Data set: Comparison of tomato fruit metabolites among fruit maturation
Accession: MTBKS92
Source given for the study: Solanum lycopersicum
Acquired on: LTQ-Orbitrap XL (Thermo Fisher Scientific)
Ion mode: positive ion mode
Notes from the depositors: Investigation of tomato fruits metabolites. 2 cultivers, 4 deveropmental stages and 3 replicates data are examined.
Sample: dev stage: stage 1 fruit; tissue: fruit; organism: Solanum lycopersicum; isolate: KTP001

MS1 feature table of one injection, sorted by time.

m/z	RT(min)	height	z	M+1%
888.495	21.34	4.3e4	-	-
190.054	21.34	3.9e4	-	-
190.061	21.34	3.7e4	-	-
578.051	21.34	3.4e4	-	-
190.070	21.34	3.3e4	-	-
163.060	21.37	1.9e5	1	10
1270.607	21.37	1.5e5	1	67
474.233	21.37	1.3e5	1	31
525.286	21.37	8.6e4	2	65
539.301	21.37	7.6e4	2	53
619.208	21.37	7.4e4	-	-
421.185	21.37	5.9e4	1	28
574.374	21.37	4.6e4	-	-
578.126	21.37	4.1e4	-	-
442.180	21.37	4.0e4	3	59
818.412	21.37	3.9e4	-	-
1032.538	21.37	3.5e4	-	-
439.196	21.39	2.3e5	1	23
209.154	21.39	6.6e4	-	-
436.856	21.39	6.6e4	-	-
578.083	21.39	4.6e4	-	-
662.767	21.39	3.3e4	-	-
191.143	21.42	1.1e5	-	-
327.079	21.42	7.0e4	-	-
578.160	21.42	5.4e4	-	-
273.076	21.45	4.1e4	-	-
1068.559	21.54	2.0e5	1	53
487.166	21.54	9.9e4	-	-
525.778	21.54	6.9e4	2	54
363.725	21.54	5.8e4	-	-
547.299	21.54	5.1e4	-	-
548.307	21.57	2.9e5	2	46
612.411	21.57	2.0e5	1	39
810.916	21.57	1.4e5	-	-
543.296	21.57	1.4e5	2	60
444.751	21.57	1.3e5	2	43
450.358	21.57	1.1e5	1	31
327.071	21.57	7.4e4	-	-
578.220	21.57	4.2e4	-	-
536.769	21.57	4.2e4	2	68
578.345	21.57	4.0e4	-	-
578.239	21.57	3.7e4	-	-
190.043	21.57	3.3e4	-	-
378.730	21.60	8.1e4	2	49
424.196	21.60	6.0e4	-	-
255.159	21.63	5.3e4	-	-
187.126	21.63	5.1e4	-	-
578.192	21.63	4.7e4	-	-
327.084	21.63	4.6e4	-	-
578.093	21.63	4.5e4	-	-
578.068	21.63	4.2e4	-	-
155.107	21.66	8.0e4	-	-
577.933	21.66	3.7e4	-	-
216.159	21.66	3.3e4	-	-
122.096	21.69	2.0e5	-	-
102.128	21.69	5.5e4	-	-
334.222	21.69	4.4e4	-	-
578.131	21.69	3.3e4	-	-
318.227	21.72	4.8e4	-	-
327.066	21.74	6.4e4	-	-
889.240	21.80	1.5e5	1	44
896.464	21.80	9.1e4	1	42
135.117	21.80	4.2e4	-	-
550.228	21.80	4.2e4	-	-
436.218	21.80	3.9e4	-	-
578.051	21.80	3.3e4	-	-
750.318	21.85	3.5e4	-	-
374.160	21.88	4.7e4	-	-
578.341	21.88	4.0e4	-	-
459.222	21.90	8.4e4	-	-
327.053	21.93	8.0e4	-	-
190.056	21.93	4.2e4	-	-
235.176	21.93	4.2e4	-	-
918.555	21.95	8.2e4	1	47
578.383	21.95	6.2e4	-	-
919.467	21.95	5.6e4	-	-
578.451	21.95	4.4e4	-	-
578.231	21.95	4.4e4	-	-
307.991	21.95	4.0e4	-	-
918.542	21.97	1.0e5	1	51
578.148	21.97	6.6e4	-	-
271.081	21.97	6.3e4	-	-
190.060	21.97	5.2e4	-	-
190.065	21.97	4.9e4	-	-
190.034	21.97	4.6e4	-	-
297.704	21.97	4.4e4	-	-
378.730	21.97	4.1e4	-	-
198.493	21.97	3.8e4	-	-
201.112	21.97	3.6e4	-	-
199.304	21.97	3.6e4	-	-
641.271	21.97	3.6e4	-	-
190.090	21.97	3.5e4	-	-
918.412	21.97	3.4e4	-	-
811.919	21.97	3.3e4	-	-
468.270	21.99	2.8e5	2	56
247.133	21.99	1.2e5	1	21
265.143	21.99	9.3e4	-	-
327.061	21.99	9.2e4	-	-
199.296	21.99	8.9e4	-	-
332.280	21.99	8.7e4	-	-
